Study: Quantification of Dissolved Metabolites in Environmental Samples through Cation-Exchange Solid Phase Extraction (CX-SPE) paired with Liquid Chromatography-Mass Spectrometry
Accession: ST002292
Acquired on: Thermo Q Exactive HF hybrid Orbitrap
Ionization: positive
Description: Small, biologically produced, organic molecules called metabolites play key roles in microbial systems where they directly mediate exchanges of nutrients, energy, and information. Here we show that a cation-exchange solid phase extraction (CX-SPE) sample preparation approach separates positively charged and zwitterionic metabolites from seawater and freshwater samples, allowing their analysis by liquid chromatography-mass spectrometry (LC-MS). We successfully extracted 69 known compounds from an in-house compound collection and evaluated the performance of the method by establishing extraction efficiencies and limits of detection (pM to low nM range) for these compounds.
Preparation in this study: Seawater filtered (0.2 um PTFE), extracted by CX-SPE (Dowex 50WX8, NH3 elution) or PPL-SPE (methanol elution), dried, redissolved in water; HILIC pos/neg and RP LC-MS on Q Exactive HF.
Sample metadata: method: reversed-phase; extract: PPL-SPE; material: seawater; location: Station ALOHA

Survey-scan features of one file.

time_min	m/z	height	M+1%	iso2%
0.62	129.041	9.7e5	-	-
0.63	123.040	5.7e8	4	15
0.63	151.035	4.8e8	1	14
0.63	158.003	2.8e8	4	-
0.63	143.040	2.6e8	-	-
0.63	102.034	2.0e8	-	-
0.63	164.067	1.6e8	5	15
0.63	215.993	1.5e8	12	9
0.63	167.013	1.2e8	5	-
0.63	130.008	1.1e8	-	-
0.63	265.016	1.1e8	21	27
0.63	199.029	8.8e7	6	-
0.63	180.073	7.8e7	-	-
0.63	124.041	7.6e7	6	-
0.63	125.986	7.0e7	-	-
0.63	152.036	6.1e7	9	5
0.63	171.034	5.1e7	-	-
0.63	97.992	4.4e7	-	-
0.63	102.013	4.0e7	-	-
0.63	145.035	3.8e7	-	-
0.63	139.018	3.6e7	-	-
0.63	262.050	2.4e7	9	13
0.63	231.971	2.4e7	-	-
0.63	165.068	2.3e7	7	-
0.63	243.988	2.3e7	3	12
0.63	173.030	2.3e7	-	-
0.63	188.062	1.5e7	-	-
0.63	118.065	1.4e7	10	-
0.63	280.993	1.1e7	-	-
0.63	181.072	9.5e6	-	-
0.63	132.004	9.0e6	-	-
0.63	90.526	8.6e6	-	-
0.63	222.961	8.4e6	-	-
0.63	223.989	8.2e6	-	-
0.63	114.017	7.5e6	-	-
0.63	190.979	7.3e6	-	-
0.63	239.967	6.1e6	-	-
0.63	272.998	6.1e6	-	-
0.63	259.966	5.0e6	-	-
0.63	115.016	4.8e6	-	-
0.63	278.027	4.8e6	-	-
0.63	323.091	4.3e6	-	-
0.63	159.024	4.2e6	-	-
0.63	250.956	3.9e6	-	-
0.63	159.560	3.7e6	-	-
0.63	356.922	3.6e6	-	-
0.63	154.990	3.1e6	-	-
0.63	244.989	2.7e6	-	-
0.63	116.015	2.6e6	-	-
0.63	103.051	2.2e6	-	-
0.63	101.053	2.1e6	-	-
0.63	359.957	2.1e6	-	-
0.63	151.535	1.9e6	-	-
0.63	282.991	1.7e6	-	-
0.63	333.958	1.3e6	-	-
0.63	371.085	1.2e6	-	-
0.63	224.957	1.1e6	-	-
0.63	266.101	1.1e6	-	-
0.63	182.985	1.0e6	-	-
0.63	216.550	1.0e6	-	-
0.63	327.941	9.8e5	-	-
0.63	296.971	9.2e5	-	-
0.63	138.027	9.0e5	-	-
0.63	110.009	5.6e7	12	13
0.63	128.019	5.0e7	3	14
0.63	141.051	4.3e7	-	-
0.63	192.062	4.0e7	6	14
0.63	176.013	2.2e7	-	-
0.63	148.018	2.0e7	-	-
0.63	242.000	1.9e7	-	-
0.63	111.039	1.5e7	-	-
0.63	100.025	1.0e7	11	22
0.63	208.039	9.7e6	-	-
0.63	143.997	9.6e6	-	-
0.63	169.046	8.4e6	-	-
0.63	168.565	7.9e6	-	-
0.63	257.020	7.0e6	-	-
0.63	270.964	5.6e6	-	-
0.63	129.020	4.8e6	-	-
0.63	193.063	4.4e6	-	-
0.63	258.982	3.6e6	-	-
0.63	339.069	2.5e6	-	-
0.63	364.117	2.0e6	-	-
0.63	113.964	1.8e6	-	-
0.63	185.023	1.7e6	-	-
0.63	290.964	1.3e6	-	-
0.63	200.586	1.2e6	-	-
0.63	98.512	7.3e5	-	-
0.64	233.959	6.4e7	2	45
0.64	182.033	6.3e7	6	48
0.64	141.006	6.2e7	3	43
0.64	254.987	4.0e7	23	53
0.64	159.017	2.2e7	9	39
0.64	244.958	1.7e7	28	100
0.64	142.007	7.9e6	-	-
0.64	183.034	7.3e6	-	-
0.64	234.960	6.6e6	-	-
0.64	274.986	6.1e6	-	-
0.64	117.991	5.6e6	15	27
0.64	248.952	5.4e6	-	-
0.64	99.980	5.0e6	-	-
0.64	260.936	4.4e6	-	-
0.64	161.006	4.1e6	-	-
0.64	276.983	3.9e6	-	-
0.64	262.933	3.6e6	-	-
0.64	205.965	3.1e6	-	-
0.64	186.028	2.5e6	-	-
0.64	185.031	2.3e6	-	-
0.64	237.954	2.3e6	-	-
0.64	354.089	1.9e6	-	-
0.64	146.030	1.8e6	-	-
0.64	221.942	1.2e6	-	-
0.64	189.001	1.1e6	-	-
0.64	163.012	1.0e6	-	-
0.64	115.958	9.3e5	-	-
0.64	251.934	8.7e5	-	-
0.64	247.948	7.9e5	-	-
0.64	136.001	1.1e6	-	-
0.65	294.885	1.4e6	-	-
0.65	311.817	1.1e6	-	-
0.65	313.814	1.0e6	-	-
0.65	296.882	1.0e6	-	-
0.65	321.846	7.1e5	-	-
0.65	214.943	5.4e5	-	-
0.65	234.826	3.1e6	10	56
0.65	232.829	2.0e6	-	-
0.65	217.894	1.9e6	-	-
0.65	215.897	1.7e6	-	-
0.65	174.871	1.7e6	-	-
0.65	176.868	1.6e6	-	-
0.65	157.938	1.5e6	-	-
0.65	273.856	1.3e6	-	-
0.65	277.850	1.1e6	-	-
0.65	159.936	1.0e6	-	-
0.65	250.804	9.7e5	-	-
0.65	219.891	8.4e5	-	-
0.65	231.875	8.1e5	-	-
0.65	173.916	7.6e5	-	-
0.65	328.749	7.5e5	-	-
0.65	330.746	7.3e5	-	-
0.65	178.865	7.1e5	-	-
0.65	192.845	6.8e5	-	-
0.65	190.848	6.6e5	-	-
0.65	396.736	6.1e5	-	-
0.65	184.899	5.8e5	-	-
0.65	291.830	5.8e5	-	-
0.65	177.946	5.7e5	-	-
0.65	368.718	5.7e5	-	-
0.65	398.734	5.3e5	-	-
0.66	292.785	5.2e6	11	70
0.66	350.743	4.1e6	12	93
0.66	290.788	2.8e6	12	-
0.66	408.702	2.7e6	13	101
0.66	468.658	2.1e6	10	65
0.66	348.746	2.0e6	14	-
0.66	275.853	2.0e6	-	-
0.66	354.737	1.8e6	-	-
0.66	466.661	1.7e6	-	-
0.66	412.696	1.6e6	-	-
0.66	524.619	1.5e6	-	-
0.66	302.814	1.4e6	-	-
0.66	296.779	1.3e6	-	-
0.66	168.966	1.3e6	-	-
0.66	406.705	1.0e6	-	-
0.66	308.763	9.9e5	-	-
0.66	360.772	9.5e5	-	-
0.66	300.816	8.3e5	-	-
0.66	248.807	8.1e5	-	-
0.66	304.811	7.5e5	-	-
0.66	420.728	7.4e5	-	-
0.66	362.769	6.9e5	-	-
0.66	478.687	6.8e5	-	-
0.66	414.692	6.7e5	-	-
0.66	366.722	6.6e5	-	-
0.66	310.760	6.2e5	-	-
0.66	306.766	6.2e5	-	-
0.66	426.677	5.8e5	-	-
0.66	358.775	5.5e5	-	-
0.66	392.717	5.4e5	-	-
0.66	242.858	5.2e5	-	-
0.66	484.635	5.1e5	-	-
0.66	544.590	5.1e5	-	-
0.66	277.098	2.1e6	-	-
0.66	526.617	2.1e6	11	81
0.66	584.575	1.1e6	-	-
0.66	586.572	1.1e6	-	-
0.66	702.489	9.8e5	-	-
0.66	418.731	9.3e5	-	-
0.66	530.610	9.0e5	-	-
0.66	642.534	8.8e5	-	-
0.66	644.531	8.1e5	-	-
0.66	700.492	8.0e5	-	-
0.66	582.578	7.4e5	-	-
0.66	704.486	7.2e5	-	-
0.66	476.689	6.8e5	-	-
0.66	588.569	6.4e5	-	-
0.66	472.651	6.4e5	-	-
0.66	424.680	6.2e5	-	-
0.66	464.664	6.0e5	-	-
0.66	391.718	5.8e5	-	-
0.66	542.593	5.6e5	-	-
0.66	646.527	5.2e5	-	-
0.67	778.448	6.7e5	-	-
0.67	238.067	6.2e5	-	-
0.67	320.770	5.1e5	-	-
0.67	256.821	1.8e7	-	-
0.67	254.824	1.4e7	-	-
0.67	314.779	1.2e7	-	-
0.67	198.862	9.2e6	-	-
0.67	196.865	9.1e6	-	-
0.67	258.818	8.6e6	-	-
0.67	430.696	8.6e6	-	-
0.67	374.735	8.4e6	-	-
0.67	316.776	8.2e6	-	-
0.67	432.694	8.1e6	-	-
0.67	312.782	7.9e6	-	-
0.67	138.906	7.2e6	-	-
0.67	490.652	5.8e6	-	-
0.67	370.741	5.2e6	-	-
0.67	488.655	5.2e6	-	-
0.67	140.903	4.6e6	-	-
0.67	548.611	4.0e6	-	-
0.67	492.649	3.7e6	-	-
0.67	546.614	3.2e6	-	-
0.67	200.859	2.9e6	-	-
0.67	318.773	2.5e6	-	-
0.67	604.572	2.1e6	-	-
0.67	486.658	1.9e6	-	-
0.67	260.815	1.8e6	-	-
0.67	664.528	1.7e6	-	-
0.67	610.563	1.5e6	-	-
0.67	494.646	1.4e6	-	-
0.67	436.688	1.2e6	-	-
0.67	564.585	9.0e5	-	-
0.67	328.756	8.9e5	-	-
0.67	378.729	8.1e5	-	-
0.67	722.486	7.1e5	-	-
0.67	566.582	7.0e5	-	-
0.67	212.839	5.5e5	-	-
0.67	726.480	5.5e5	-	-
0.67	682.498	5.5e5	-	-
0.67	798.416	5.4e5	-	-
0.68	372.738	1.0e7	-	-
0.68	434.691	4.3e6	-	-
0.68	428.699	3.9e6	-	-
0.68	376.732	3.6e6	-	-
0.68	606.569	3.5e6	-	-
0.68	550.608	3.1e6	-	-
0.68	96.922	3.0e6	-	-
0.68	608.566	2.9e6	-	-
0.68	782.442	2.1e6	-	-
0.68	272.795	1.8e6	-	-
0.68	388.712	1.7e6	-	-
0.68	666.525	1.6e6	-	-
0.68	780.445	1.5e6	-	-
0.68	552.605	1.5e6	-	-
0.68	330.753	1.4e6	-	-
0.68	784.439	1.4e6	-	-
0.68	446.670	1.4e6	-	-
0.68	390.709	1.3e6	-	-
0.68	448.667	1.3e6	-	-
0.68	270.797	1.2e6	-	-
0.68	506.627	1.1e6	-	-
0.68	98.919	1.1e6	-	-
0.68	544.617	1.1e6	-	-
0.68	668.522	1.1e6	-	-
0.68	662.531	1.0e6	-	-
0.68	332.750	9.9e5	-	-
0.68	274.792	9.5e5	-	-
0.68	504.629	9.4e5	-	-
0.68	786.436	8.6e5	-	-
0.68	508.624	8.4e5	-	-
0.68	386.715	8.3e5	-	-
0.68	450.665	8.1e5	-	-
0.68	724.483	7.9e5	-	-
0.68	622.544	7.6e5	-	-
0.68	142.901	7.6e5	-	-
0.68	602.575	6.9e5	-	-
0.68	562.588	6.7e5	-	-
0.68	392.706	6.6e5	-	-
0.68	612.561	6.4e5	-	-
0.68	777.487	6.1e5	-	-
0.68	214.836	6.1e5	-	-
0.68	620.547	5.9e5	-	-
0.68	624.540	5.8e5	-	-
0.68	775.490	5.3e5	-	-
0.68	842.397	5.2e5	-	-
0.68	532.605	9.8e5	-	-
0.68	478.641	9.1e5	-	-
0.68	536.599	8.6e5	-	-
0.68	652.517	7.4e5	-	-
0.68	420.682	7.2e5	-	-
0.68	594.558	7.1e5	-	-
0.68	650.519	6.7e5	-	-
0.68	444.673	5.5e5	-	-
0.68	590.564	5.4e5	-	-
0.68	244.809	5.1e5	-	-
0.69	236.071	1.3e7	10	-
0.69	126.895	2.7e6	-	-
0.69	358.729	1.8e6	-	-
0.69	360.726	1.5e6	-	-
0.69	476.644	1.5e6	-	-
0.69	416.688	1.5e6	-	-
0.69	300.771	1.4e6	-	-
0.69	418.685	1.3e6	-	-
0.69	534.602	1.3e6	-	-
0.69	474.646	1.2e6	-	-
0.69	498.684	9.3e5	-	-
0.69	242.812	9.2e5	-	-
0.69	592.561	8.8e5	-	-
0.69	356.732	8.7e5	-	-
0.69	302.768	8.5e5	-	-
0.69	558.640	8.0e5	-	-
0.69	298.773	7.6e5	-	-
0.69	556.643	7.5e5	-	-
0.69	240.814	7.4e5	-	-
0.69	826.392	5.5e5	-	-
0.69	828.389	5.5e5	-	-
0.69	362.723	5.5e5	-	-
0.69	560.637	5.3e5	-	-
0.69	616.598	5.1e5	-	-
0.69	502.678	5.1e5	-	-
0.69	206.894	5.0e6	-	-
0.69	216.923	4.3e6	-	-
0.69	208.891	3.4e6	-	-
0.69	124.897	2.7e6	-	-
0.69	264.852	2.3e6	-	-
0.69	382.767	2.1e6	-	-
0.69	324.808	2.1e6	-	-
0.69	266.849	2.1e6	-	-
0.69	322.811	1.6e6	-	-
0.69	440.725	1.5e6	-	-
0.69	384.764	1.5e6	-	-
0.69	218.920	1.4e6	-	-
0.69	380.770	1.4e6	-	-
0.69	90.977	1.2e6	-	-
0.69	442.722	1.1e6	-	-
0.69	326.805	1.1e6	-	-
0.69	500.681	1.0e6	-	-
0.69	392.795	9.5e5	-	-
0.69	122.081	8.4e5	-	-
0.69	438.728	7.3e5	-	-
0.69	158.964	7.1e5	-	-
0.69	390.798	7.0e5	-	-
0.69	332.840	6.9e5	-	-
0.69	450.754	6.7e5	-	-
0.69	268.846	6.6e5	-	-
0.69	274.881	6.6e5	-	-
0.69	334.837	6.0e5	-	-
0.69	185.115	5.4e5	-	-
0.69	148.935	5.3e5	-	-
0.69	252.045	5.1e5	-	-
0.70	185.042	1.9e6	-	-
0.71	493.063	5.6e5	-	-
0.71	93.022	6.9e6	-	-
0.71	377.146	5.1e6	-	-
0.71	95.019	2.5e6	-	-
0.71	435.104	1.4e6	-	-
0.72	164.921	1.1e6	-	-
0.72	376.142	6.9e5	-	-
0.72	269.125	3.4e6	8	4
0.72	122.071	7.4e5	-	-
0.73	135.066	2.4e6	-	-
0.73	102.092	2.7e6	5	-
0.74	214.090	9.8e7	11	-
0.74	158.027	5.6e6	-	-
0.74	141.000	3.4e6	-	-
0.74	372.190	7.0e5	-	-
0.74	212.074	1.3e6	11	-
0.75	180.008	3.1e6	-	-
0.75	176.013	2.8e6	-	-
0.75	199.029	1.7e6	7	-
0.75	118.087	1.2e6	6	-
0.75	126.137	8.6e5	-	-
0.76	181.011	1.8e8	0	-
0.76	158.003	1.3e7	4	1
0.76	182.015	5.8e6	1	-
0.77	118.123	2.5e6	6	-
0.78	202.994	2.1e6	-	-
0.78	151.062	7.9e5	-	-
0.78	315.095	5.6e5	-	-
0.78	120.024	1.4e7	2	4
0.78	143.040	1.4e7	4	-
0.78	130.008	7.1e6	3	-
0.78	148.019	4.0e6	-	-
0.78	102.013	3.6e6	-	-
0.78	134.039	1.3e6	-	-
0.78	169.072	8.4e5	-	-
0.78	127.073	5.5e5	-	-
0.79	167.013	3.8e6	5	-
0.79	102.034	2.8e6	-	-
0.79	171.035	1.6e6	6	-
0.79	110.020	1.5e6	-	-
0.79	188.062	9.7e5	19	-
0.79	172.956	6.1e5	-	-
0.79	111.039	5.2e5	-	-
0.79	154.990	1.5e6	-	-
0.79	139.018	1.0e6	-	-
0.80	375.038	1.4e6	12	-
0.81	141.047	6.6e5	-	-
